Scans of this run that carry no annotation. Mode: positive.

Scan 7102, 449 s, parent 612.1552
177.0381  552
211.0780  46
231.0532  175
243.0526  308
245.0681  85
271.0312  72
275.0276  120
306.0919  113
318.0755  85
421.1017  999
475.1147  287
550.1458  318

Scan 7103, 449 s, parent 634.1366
177.0419  105
243.0526  47
330.0874  40
421.1075  181
443.0830  178
475.1208  125
550.1557  100
572.1335  999

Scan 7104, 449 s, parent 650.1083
72.8898  58
74.0389  58
76.0305  58
136.0641  58
184.0798  58
217.7702  58
221.0635  58
235.9819  58
246.2532  116
273.0710  58
299.0055  58
300.0538  58
312.0562  58
330.1001  58
344.0454  173
345.3970  58
346.0608  116
378.0132  58
378.8880  58
396.0999  58
400.4302  58
402.3420  58
428.0400  116
436.9835  58
443.0948  173
459.0750  116
497.0880  58
513.0406  58
528.1431  116
531.8801  58
544.1071  116
572.1301  963
588.1067  999
618.1664  116
632.0984  116
650.1071  173

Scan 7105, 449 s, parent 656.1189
167.8611  116
176.1548  116
179.0954  116
182.0869  116
186.2273  232
211.0229  116
230.0482  116
231.1173  116
235.0933  116
239.1314  116
247.0699  116
251.7685  116
287.0353  116
293.3243  116
304.8589  116
320.9896  116
332.0487  116
334.6865  116
352.0630  116
356.9291  116
376.1574  116
388.3236  116
400.8550  116
404.6513  116
412.8627  116
459.0871  116
460.0451  116
465.0626  232
469.8391  116
516.1010  116
528.5922  116
550.1326  116
588.1135  465
594.1238  999
638.1158  465
656.1194  581

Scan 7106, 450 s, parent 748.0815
181.0927  147
184.0703  147
197.9319  147
257.1150  147
293.3652  147
299.2461  147
300.0099  147
321.6975  147
328.1522  147
333.0123  147
346.0529  147
382.3015  147
391.0424  147
400.7340  147
423.4063  147
428.0400  147
445.4320  147
458.2203  147
483.7307  147
488.7510  147
489.8235  147
494.0471  147
519.2571  147
527.8138  147
551.9272  147
552.0494  147
560.2023  147
568.1871  147
588.0930  442
593.6580  147
594.0826  147
595.5634  147
606.9940  147
609.3230  147
632.0913  442
650.1107  999

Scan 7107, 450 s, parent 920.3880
190.1699  57
204.0946  114
214.8249  57
247.9167  57
248.1291  332
262.1012  57
265.2756  114
290.1031  228
308.1115  57
350.1985  57
366.1695  57
371.0505  57
421.6989  57
433.2283  57
435.2314  57
451.2286  999
467.2260  57
470.4333  57
484.2501  57
521.6520  57
529.0963  57
533.9662  57
535.5587  57
571.2800  57
580.5682  57
583.2499  57
584.0444  57
588.0828  114
591.3352  57
595.1245  57
603.2568  57
613.2772  228
621.9037  57
638.9858  57
673.2498  358
748.3401  114

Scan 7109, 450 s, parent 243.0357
41.0407  250
46.0035  250
53.0304  250
69.9492  250
77.0473  250
81.0403  250
82.9274  250
84.0484  250
85.0279  250
86.0977  500
86.9802  250
98.9876  999
107.0526  250
109.0319  250
110.0719  250
115.9912  250
134.0682  250
135.0921  250
144.0078  250
154.9669  214
156.1518  214
157.0980  214
160.8671  214
161.0025  214
161.1042  214
161.9133  214
162.0224  250
163.9475  214
164.1707  214
165.1753  214
166.9991  214
168.1817  214
168.8184  214
170.9652  214
173.1700  214
239.1226  250

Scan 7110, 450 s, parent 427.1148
86.1030  203
122.0329  203
127.0562  102
130.0550  607
131.0119  102
136.0657  878
136.9393  102
137.0758  102
139.0872  102
140.8280  102
145.0604  203
149.0431  102
154.0061  203
156.0921  102
161.0775  102
171.1913  102
177.0381  873
178.0006  203
179.0559  203
184.0855  305
184.9694  102
195.0321  203
199.0763  203
211.0270  102
218.2454  102
223.0971  102
231.0489  673
235.0350  406
241.0367  203
243.0351  102
244.0571  999
249.0487  102
298.0681  832
348.8585  203
350.0407  203
368.0570  305

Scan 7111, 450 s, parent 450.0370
97.0300  75
136.0625  187
137.0692  75
177.0344  75
198.9851  75
200.9367  999
216.9932  329
231.0511  75
235.0070  75
244.0549  75
250.1010  270
263.9998  75
296.9676  340
314.9775  150
450.0412  112

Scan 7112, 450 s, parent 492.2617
45.0402  53
97.0328  53
113.0465  53
119.9398  53
127.9718  53
135.9149  53
136.0641  53
144.1579  53
175.1229  53
183.9615  53
184.0816  159
185.0917  53
195.0792  53
200.9367  159
204.0986  53
213.0899  53
215.1649  53
226.8174  53
231.0575  53
255.1245  106
271.1700  53
272.1451  212
289.1917  53
299.1561  53
314.3144  53
319.1617  53
336.0995  53
338.1689  53
346.0738  53
367.3214  53
371.1425  53
372.2101  212
398.0433  53
474.2358  106
475.2372  159
492.2556  999

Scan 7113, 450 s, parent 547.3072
52.8954  56
80.8923  56
81.9372  56
86.0964  56
136.0674  56
169.0942  56
175.1173  56
184.0759  999
204.9548  56
223.0866  56
227.1753  56
271.0404  56
272.1544  56
298.6847  56
303.2464  112
313.9856  56
315.1447  56
329.0744  112
348.8742  56
359.1974  56
359.3279  56
361.1498  56
375.9938  56
380.2707  56
386.2548  112
396.2984  56
397.0850  56
400.1378  56
428.2929  56
434.7360  56
441.9684  56
446.4350  56
449.1323  56
465.2292  56
492.2650  224
547.3112  112

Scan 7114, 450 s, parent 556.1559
59.9566  333
86.1003  333
143.8679  333
146.9981  333
162.9898  333
172.7911  333
174.1627  333
179.0446  333
184.0721  666
192.7894  333
218.9810  333
235.0286  999
244.0110  333
244.1581  333
247.0963  333
249.7411  333
266.1346  333
281.0005  333
290.0671  333
296.1133  333
299.9150  333
359.6823  333
374.6869  333
377.0301  333
377.8464  333
378.0650  333
387.4268  333
404.1651  333
416.1989  333
427.1071  666
445.2243  333
448.1530  333
455.1538  333
461.1429  333
468.0799  333
506.6906  333

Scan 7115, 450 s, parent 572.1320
70.0715  333
86.0964  333
129.1079  333
142.8649  333
153.9312  333
172.1378  333
184.0836  666
185.0669  333
221.0635  333
246.0702  333
250.3100  333
254.1266  333
278.7365  333
296.0915  666
298.2186  333
305.1583  333
327.1753  333
328.0656  333
330.0950  333
361.1658  333
362.0450  666
364.3350  333
366.7532  333
386.0559  333
389.0772  333
405.2734  333
416.1789  333
431.1947  333
443.0888  999
447.0558  333
474.2083  333
474.3124  333
486.2065  333
507.5705  333
510.0939  333
515.1149  666

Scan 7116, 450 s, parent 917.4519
145.8638  500
184.0855  500
202.7696  500
205.0936  500
221.0656  500
238.2758  999
291.1380  500
322.7999  500
327.2236  500
355.3006  500
384.7647  500
412.7170  500
416.1731  500
443.0770  500
446.4023  500
469.2269  500
474.7808  500
483.5421  500
492.6611  500
498.6590  500
529.3032  500
572.1401  500
602.9841  500
607.8598  999
627.3408  500
633.1588  500
671.3257  500
679.4850  500
721.9875  999
758.4349  500
761.8873  500
764.2632  500
770.3829  999
781.3005  500
816.9183  500
821.8463  500

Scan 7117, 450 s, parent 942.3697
158.8485  189
182.1647  95
183.1523  95
184.0798  189
189.8038  95
192.9397  95
195.1990  95
205.8894  95
207.0506  95
214.2341  95
214.7734  95
218.0316  95
220.8024  95
222.7739  95
232.0862  189
265.2046  189
320.0209  95
323.1636  95
331.7491  95
414.9069  95
493.3975  95
494.4532  95
494.8658  95
496.0952  95
498.2543  95
498.5241  95
505.0722  189
510.9036  95
515.6062  95
634.6979  95
635.2433  95
639.9702  95
702.3245  95
778.6982  95
917.4680  189
942.3583  999

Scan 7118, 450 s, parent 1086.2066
136.0805  184
216.7489  123
252.0406  61
271.9597  61
277.7191  61
342.2490  999
343.2638  184
377.1256  123
455.3247  123
524.2841  123
579.7964  61
580.0164  61
584.7271  61
585.0908  61
587.3366  61
613.3398  245
734.3809  61
734.9599  61
736.8318  61
738.2554  61
743.3965  61
751.8773  123
797.7355  61
799.4273  61
800.3137  61
908.9614  61
912.5070  123
913.4583  123
942.7682  123
1013.5621  123
1014.5691  123
1037.7583  123
1072.3497  123
1072.5845  123
1082.9885  123
1083.2476  123

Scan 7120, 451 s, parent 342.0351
43.0195  80
70.0645  120
71.0727  80
84.0819  80
86.0990  209
91.0573  80
97.0286  999
104.1068  80
113.0375  120
122.8602  80
155.1699  80
162.9557  80
184.0798  80
184.9770  80
213.0201  80
244.0505  933
264.9483  376
324.0207  120

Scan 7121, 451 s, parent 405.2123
52.9097  50
69.0331  50
70.0633  50
84.0883  50
97.0300  999
102.0550  50
113.0405  75
129.1079  75
130.0950  50
135.0088  50
147.1157  75
175.1266  50
176.9970  50
198.1277  50
213.0960  50
222.0362  50
227.0715  75
241.0869  50
258.1662  75
387.2083  75
388.1712  50

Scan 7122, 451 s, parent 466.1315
97.0286  169
142.0330  169
146.9828  282
155.0316  56
155.8376  56
158.0489  56
160.8510  56
162.0277  226
162.9360  56
165.9999  56
180.9981  113
184.0759  169
194.7790  56
198.0228  113
204.0464  113
206.0588  999
208.9944  56
211.9958  56
214.9608  113
216.0398  368
216.9145  113
223.1391  113
228.0382  113
234.0493  282
255.0527  113
258.1255  113
273.0640  226
319.0688  502
337.0741  226
345.0314  113
346.1757  113
368.0220  113
386.0338  113
391.0923  226
431.3961  113
466.1269  113

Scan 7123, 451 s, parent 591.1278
70.0492  90
77.9467  90
104.1068  90
171.0828  90
184.0798  999
200.9387  90
206.0568  90
243.0504  90
244.0461  903
249.8344  45
250.1033  295
253.2111  45
254.9270  45
257.0361  45
263.9907  45
265.0261  45
286.0694  90
296.9627  90
317.0536  90
330.9228  90
335.8959  90
342.0385  135
386.1581  90
416.0642  90
437.9770  90
450.0323  310
456.0687  237
475.1391  135
482.4086  90
486.6529  90
514.0628  90
532.0485  135
557.2523  90
562.6864  90
573.1255  487
591.1232  916

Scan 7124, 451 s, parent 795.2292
184.0816  999
601.3598  44

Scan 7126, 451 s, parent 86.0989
42.0243  285
44.0525  333
46.9617  285
49.9639  285
50.8961  285
52.9671  285
54.9574  285
56.0505  999
57.0577  285
60.0122  285
60.9444  285
64.0551  285
66.9980  333
68.9001  285
70.0681  285
71.0728  333
72.0715  333
73.9157  285
74.0547  285
74.9670  285
75.9963  285
76.9500  285
77.9741  285
79.8882  285
81.0353  285
81.9450  285

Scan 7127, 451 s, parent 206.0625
56.0515  71
71.0728  221
86.0978  999
111.0132  71
124.0236  71
146.9847  143

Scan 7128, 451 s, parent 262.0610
60.0819  43
71.0751  40
86.0991  364
158.9568  65
184.9734  999
202.9840  59

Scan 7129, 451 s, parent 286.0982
56.0505  43
60.0808  57
71.0740  104
86.0991  655
104.1097  95
158.9550  96
166.9612  43
184.9734  999
202.9860  90
206.1297  43
209.0109  402
227.0209  124
244.0508  80
268.0918  57
286.0983  57

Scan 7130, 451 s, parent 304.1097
60.0840  46
86.0978  442
125.0053  152
146.9881  73
184.0800  999

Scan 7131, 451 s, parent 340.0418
60.0840  53
71.0751  80
84.0472  80
86.1004  456
86.9724  53
104.1097  53
123.0567  80
125.0037  53
130.0567  53
178.9470  53
181.0664  80
184.0761  697
185.0881  107
193.0375  53
199.0766  53
206.0692  80
218.9230  80
236.9373  133
262.9508  999
280.9655  107
322.0357  146
323.0023  53
340.0456  80

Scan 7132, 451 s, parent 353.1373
86.0978  64
125.0021  51
184.0780  999

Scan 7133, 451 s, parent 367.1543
86.0978  44
104.1097  163
184.0800  999

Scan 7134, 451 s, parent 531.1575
184.0800  999

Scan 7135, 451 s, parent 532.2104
55.0210  46
106.0531  248
129.8693  46
136.0741  46
143.0247  46
184.0761  999
185.0785  259
229.0859  46
268.1172  46
354.0888  46
452.0534  46

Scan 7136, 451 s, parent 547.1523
184.0800  999
269.1698  66
294.9926  66
511.8004  66

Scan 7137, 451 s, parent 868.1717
159.8528  999
167.1573  500
183.9484  999
184.0780  999
200.1369  500
216.0483  500
217.1218  500
224.2576  500
240.9584  500
242.7528  500
285.7062  500
298.2602  500
329.2176  500
360.8591  500
361.1662  999
361.7968  500
372.0234  500
388.2824  500
390.7093  500
393.6873  500
410.9207  500
425.0392  500
428.0462  999
441.1213  500
447.4873  500
474.3557  500
482.3844  500
484.9590  500
489.9453  500
497.3455  500
506.2832  500
506.7830  500
523.3069  500
537.9295  500
547.2954  500
824.1937  999

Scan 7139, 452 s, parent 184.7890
45.0355  55
60.0840  52
61.0871  83
71.0751  61
72.0798  204
80.9746  41
87.1036  999
98.9877  575
105.1145  77
125.0037  599
126.0098  379
167.0701  49

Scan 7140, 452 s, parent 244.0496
56.0526  71
57.0524  71
60.0808  71
70.0693  71
71.0740  141
72.0798  176
80.9809  71
84.0859  106
86.0991  176
87.1022  999
98.9877  534
101.0100  71
105.1131  106
125.0021  778
126.0082  534
158.9568  71
185.0900  71

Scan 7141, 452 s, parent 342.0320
43.0195  43
49.9341  43
60.0840  87
62.8851  43
71.0585  43
86.0978  288
97.0315  999
99.9408  43
104.1083  87
112.9152  43
113.0362  43
127.0389  43
136.0626  43
160.0821  43
162.9559  87
172.2080  43
178.9527  43
183.1506  43
184.0780  43
184.9715  130
203.0081  43
238.8861  43
244.0508  503
244.7979  43
251.0513  43
262.7480  43
263.9499  43
264.9440  173
282.0549  87
282.9738  43
284.2376  43
303.1562  43
306.0111  43
309.3118  43
309.8385  43
324.0286  87

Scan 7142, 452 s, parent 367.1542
86.0978  47
104.1097  180
184.0800  999

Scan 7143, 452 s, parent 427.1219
86.0978  155
104.1083  170
125.0037  43
177.0365  43
184.0780  999
231.0492  68
244.0486  836
350.0385  134
368.0494  226
409.1051  81

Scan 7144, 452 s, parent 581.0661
72.0786  61
86.0965  61
97.0301  999
227.0887  61
244.0530  161
307.0494  61
379.0909  61
405.0249  92
420.2576  61

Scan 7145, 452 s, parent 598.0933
97.0315  999
274.9836  98
292.9949  78
307.0445  88
405.0277  596

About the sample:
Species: Homo sapiens
Mass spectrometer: ABI Sciex 6600 TripleTOF
Genotype: wild type
Material: breast cancer cells
Strain: MCF-7
Run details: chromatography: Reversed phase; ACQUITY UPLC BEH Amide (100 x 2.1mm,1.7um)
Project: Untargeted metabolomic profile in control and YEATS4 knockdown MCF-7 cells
